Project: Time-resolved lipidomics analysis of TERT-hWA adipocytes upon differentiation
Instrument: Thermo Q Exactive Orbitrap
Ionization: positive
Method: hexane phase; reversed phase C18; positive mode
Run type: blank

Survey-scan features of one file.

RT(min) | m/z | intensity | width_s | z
5.51 | 303.2320 | 2.6e4 | 24 | -
5.51 | 528.7712 | 2.3e4 | 46 | -
5.56 | 473.3212 | 8.4e4 | 38 | -
5.56 | 481.2558 | 6.8e4 | 16 | -
5.56 | 415.1866 | 6.3e4 | 540 | -
5.56 | 871.5618 | 6.2e4 | 27 | -
5.56 | 478.3530 | 5.8e4 | 57 | -
5.56 | 261.1488 | 5.1e4 | 30 | -
5.56 | 798.5929 | 4.5e4 | 14 | -
5.56 | 382.3320 | 4.3e4 | 22 | -
5.56 | 474.3798 | 3.0e4 | 22 | -
5.56 | 502.4105 | 3.0e4 | 22 | -
5.60 | 450.3581 | 1.9e5 | 70 | 1
5.60 | 436.3670 | 8.0e4 | 33 | -
5.60 | 331.2249 | 7.7e4 | 24 | -
5.60 | 527.4037 | 5.2e4 | 65 | -
5.60 | 479.3861 | 4.4e4 | 46 | -
5.60 | 272.1493 | 3.1e4 | 27 | -
5.60 | 431.9175 | 2.7e4 | 11 | -
5.65 | 362.3266 | 3.6e4 | 94 | -
5.65 | 350.8222 | 3.6e4 | 330 | -
5.65 | 572.8451 | 3.0e4 | 14 | -
5.65 | 319.2843 | 2.9e4 | 41 | -
5.65 | 323.1895 | 2.7e4 | 24 | -
5.65 | 284.2069 | 2.7e4 | 49 | -
5.65 | 285.2426 | 2.3e4 | 16 | -
5.69 | 300.8956 | 1.5e5 | 629 | -
5.69 | 592.4035 | 5.0e4 | 57 | -
5.69 | 752.7909 | 3.4e4 | 30 | -
5.69 | 694.8326 | 3.1e4 | 16 | -
5.69 | 576.8448 | 2.6e4 | 13 | -
5.69 | 281.1654 | 2.6e4 | 16 | -
5.74 | 478.3360 | 1.5e5 | 57 | -
5.74 | 272.9447 | 6.0e4 | 237 | -
5.74 | 483.3772 | 5.0e4 | 16 | -
5.74 | 421.3715 | 4.4e4 | 11 | -
5.74 | 508.8574 | 4.0e4 | 333 | -
5.74 | 406.7849 | 3.8e4 | 19 | -
5.74 | 332.3313 | 3.8e4 | 241 | -
5.74 | 286.2015 | 3.3e4 | 107 | -
5.74 | 338.2538 | 3.2e4 | 35 | -
5.74 | 299.2583 | 3.2e4 | 271 | -
5.74 | 252.9972 | 2.6e4 | 16 | -
5.78 | 546.4076 | 1.2e5 | 57 | -
5.78 | 307.8570 | 4.1e4 | 308 | -
5.78 | 271.2270 | 3.7e4 | 417 | -
5.78 | 484.8012 | 3.6e4 | 324 | -
5.78 | 375.0665 | 2.7e4 | 59 | -
5.83 | 546.3425 | 1.3e5 | 60 | -
5.83 | 405.3002 | 7.4e4 | 40 | -
5.83 | 253.2161 | 3.0e4 | 35 | -
5.83 | 324.2749 | 2.6e4 | 30 | -
5.87 | 567.3217 | 1.3e5 | 60 | -
5.87 | 563.3701 | 1.0e5 | 54 | -
5.87 | 518.3765 | 8.9e4 | 65 | -
5.87 | 1131.6175 | 4.8e4 | 11 | 1
5.87 | 256.8506 | 3.4e4 | 51 | -
5.87 | 441.7882 | 3.3e4 | 75 | -
5.87 | 557.4455 | 2.9e4 | 65 | -
5.87 | 295.9567 | 2.6e4 | 46 | -
5.92 | 298.3106 | 4.9e4 | 100 | -
5.92 | 547.4106 | 4.6e4 | 54 | -
5.92 | 436.3673 | 2.9e4 | 14 | -
5.92 | 280.1750 | 2.7e4 | 48 | -
5.92 | 498.8283 | 2.5e4 | 22 | -
5.96 | 519.3604 | 1.8e5 | 54 | -
5.96 | 490.3451 | 1.2e5 | 54 | 1
5.96 | 532.3920 | 1.1e5 | 51 | -
5.96 | 420.3687 | 9.1e4 | 73 | -
5.96 | 522.3114 | 7.7e4 | 57 | 1
5.96 | 1103.6216 | 4.6e4 | 13 | -
5.96 | 371.1013 | 4.6e4 | 62 | -
5.96 | 427.2824 | 4.4e4 | 62 | -
5.96 | 506.2100 | 4.2e4 | 30 | -
6.01 | 955.5702 | 7.3e4 | 11 | -
6.01 | 468.8155 | 6.2e4 | 380 | -
6.01 | 478.4103 | 5.3e4 | 62 | -
6.01 | 568.3251 | 4.9e4 | 54 | -
6.01 | 331.3208 | 3.5e4 | 16 | -
6.01 | 519.3792 | 2.7e4 | 14 | -
6.01 | 376.3786 | 2.7e4 | 22 | -
6.05 | 574.3898 | 1.5e5 | 8 | -
6.05 | 359.2542 | 6.8e4 | 476 | -
6.05 | 583.2954 | 3.8e4 | 60 | -
6.05 | 286.2743 | 3.2e4 | 45 | -
6.10 | 561.4270 | 9.3e4 | 57 | -
6.14 | 962.6353 | 1.7e5 | 19 | 1
6.14 | 730.2456 | 1.4e5 | 11 | 1
6.14 | 967.5916 | 1.0e5 | 19 | 1
6.14 | 364.3575 | 7.4e4 | 24 | -
6.14 | 990.6677 | 7.3e4 | 19 | 1
6.14 | 507.3692 | 4.8e4 | 59 | -
6.14 | 566.1765 | 4.1e4 | 19 | -
6.14 | 521.1187 | 4.0e4 | 16 | -
6.19 | 483.2912 | 4.6e4 | 30 | -
6.19 | 533.3960 | 3.4e4 | 43 | -
6.19 | 536.4526 | 2.8e4 | 30 | -
6.23 | 476.3524 | 1.8e5 | 8 | -
6.23 | 302.2329 | 2.8e4 | 21 | -
6.23 | 454.4621 | 2.8e4 | 19 | -
6.23 | 428.8390 | 2.5e4 | 13 | -
6.28 | 521.2697 | 5.6e4 | 13 | -
6.28 | 831.5750 | 4.2e4 | 59 | -
6.32 | 482.3246 | 3.9e4 | 29 | -
6.32 | 752.7913 | 3.0e4 | 38 | -
6.32 | 439.8720 | 2.5e4 | 46 | -
6.37 | 648.4269 | 1.1e5 | 8 | -
6.37 | 661.4655 | 3.6e4 | 19 | -
6.37 | 335.2215 | 3.2e4 | 124 | -
6.37 | 656.5093 | 3.0e4 | 11 | -
6.37 | 429.8438 | 2.8e4 | 16 | -
6.37 | 311.2947 | 2.5e4 | 16 | -
6.37 | 299.1469 | 2.4e4 | 27 | -
6.41 | 324.3263 | 1.7e5 | 8 | -
6.41 | 554.4216 | 4.8e4 | 13 | -
6.45 | 345.3366 | 4.3e4 | 32 | -
6.45 | 596.5102 | 3.6e4 | 21 | -
6.45 | 376.3422 | 3.1e4 | 43 | -
6.45 | 460.7834 | 2.6e4 | 83 | -
6.45 | 328.2483 | 2.5e4 | 19 | -
6.50 | 576.4184 | 2.0e5 | 8 | -
6.50 | 541.2850 | 1.9e5 | 8 | -
6.50 | 369.2427 | 1.4e5 | 11 | -
6.50 | 476.3737 | 4.5e4 | 21 | -
6.50 | 271.1155 | 3.0e4 | 45 | -
6.50 | 330.2639 | 2.9e4 | 35 | -
6.50 | 274.1648 | 2.7e4 | 181 | -
6.50 | 338.7966 | 2.6e4 | 27 | -
6.50 | 278.2693 | 2.6e4 | 24 | -
6.50 | 283.2260 | 2.6e4 | 40 | -
6.50 | 392.7958 | 2.5e4 | 13 | -
6.50 | 294.2279 | 2.5e4 | 19 | -
6.54 | 495.3952 | 7.9e4 | 11 | -
6.54 | 399.3475 | 4.0e4 | 48 | -
6.54 | 631.8091 | 2.9e4 | 45 | -
6.54 | 453.2995 | 2.9e4 | 16 | -
6.59 | 381.2791 | 2.0e5 | 11 | -
6.59 | 606.4163 | 1.2e5 | 11 | 1
6.59 | 589.3895 | 1.0e5 | 11 | -
6.59 | 397.3316 | 9.6e4 | 11 | -
6.59 | 552.4837 | 5.8e4 | 32 | -
6.59 | 277.2162 | 3.4e4 | 11 | -
6.63 | 442.3895 | 9.0e4 | 11 | -
6.63 | 467.3998 | 6.9e4 | 11 | -
6.63 | 422.3429 | 4.9e4 | 11 | -
6.63 | 431.3163 | 3.2e4 | 24 | -
6.63 | 426.4312 | 3.0e4 | 43 | -
6.68 | 404.3314 | 1.2e5 | 11 | -
6.68 | 405.3349 | 5.5e4 | 11 | -
6.72 | 357.3838 | 4.9e4 | 11 | -
6.72 | 651.8670 | 2.4e4 | 13 | -
6.76 | 326.3420 | 1.7e5 | 56 | 1
6.76 | 290.8668 | 1.1e5 | 640 | -
6.76 | 532.4009 | 1.0e5 | 11 | -
6.76 | 508.4576 | 6.7e4 | 16 | -
6.76 | 251.1644 | 6.6e4 | 13 | -
6.76 | 294.1918 | 3.9e4 | 286 | -
6.76 | 371.3998 | 3.3e4 | 19 | -
6.76 | 352.2483 | 3.1e4 | 35 | -
6.76 | 740.7657 | 2.9e4 | 62 | -
6.76 | 304.2123 | 2.5e4 | 22 | -
6.76 | 414.3132 | 2.4e4 | 16 | -
6.81 | 253.1800 | 1.8e5 | 13 | -
6.81 | 321.3153 | 1.3e5 | 11 | -
6.81 | 509.3249 | 5.2e4 | 27 | -
6.81 | 611.3711 | 4.8e4 | 21 | -
6.81 | 295.2267 | 4.5e4 | 118 | -
6.81 | 496.3402 | 3.8e4 | 11 | -
6.81 | 304.3002 | 3.7e4 | 388 | -
6.81 | 441.7884 | 3.4e4 | 27 | -
6.81 | 541.4508 | 2.6e4 | 16 | -
6.81 | 406.7849 | 2.4e4 | 16 | -
6.86 | 488.3952 | 1.7e5 | 30 | 1
6.86 | 493.3505 | 1.2e5 | 32 | 1
6.86 | 517.3319 | 8.9e4 | 11 | -
6.86 | 426.8420 | 7.5e4 | 404 | -
6.86 | 346.0092 | 2.7e4 | 22 | -
6.86 | 365.3453 | 2.5e4 | 24 | -
6.90 | 886.4005 | 1.8e5 | 11 | -
6.90 | 516.4266 | 1.5e5 | 32 | 1
6.90 | 513.3225 | 5.0e4 | 19 | -
6.90 | 352.2333 | 3.4e4 | 332 | -
6.94 | 869.3732 | 1.4e5 | 11 | -
6.94 | 464.4313 | 8.7e4 | 19 | -
6.94 | 555.1957 | 6.4e4 | 27 | -
6.94 | 494.8304 | 5.5e4 | 380 | -
6.94 | 504.8604 | 5.4e4 | 302 | -
6.94 | 320.2070 | 2.7e4 | 40 | -
6.99 | 269.1748 | 3.3e4 | 80 | -
7.04 | 490.3892 | 1.2e5 | 30 | 1
7.04 | 445.3317 | 1.1e5 | 32 | 1
7.04 | 580.2286 | 9.2e4 | 27 | 1
7.04 | 467.3138 | 9.1e4 | 27 | -
7.04 | 371.1012 | 3.2e4 | 30 | -
7.04 | 336.2383 | 2.7e4 | 19 | -
7.08 | 804.2645 | 9.3e4 | 11 | 1
7.08 | 448.4001 | 4.9e4 | 48 | -
7.08 | 375.0667 | 3.3e4 | 38 | -
7.12 | 1159.6859 | 1.3e5 | 11 | 1
7.12 | 687.4151 | 1.3e5 | 11 | -
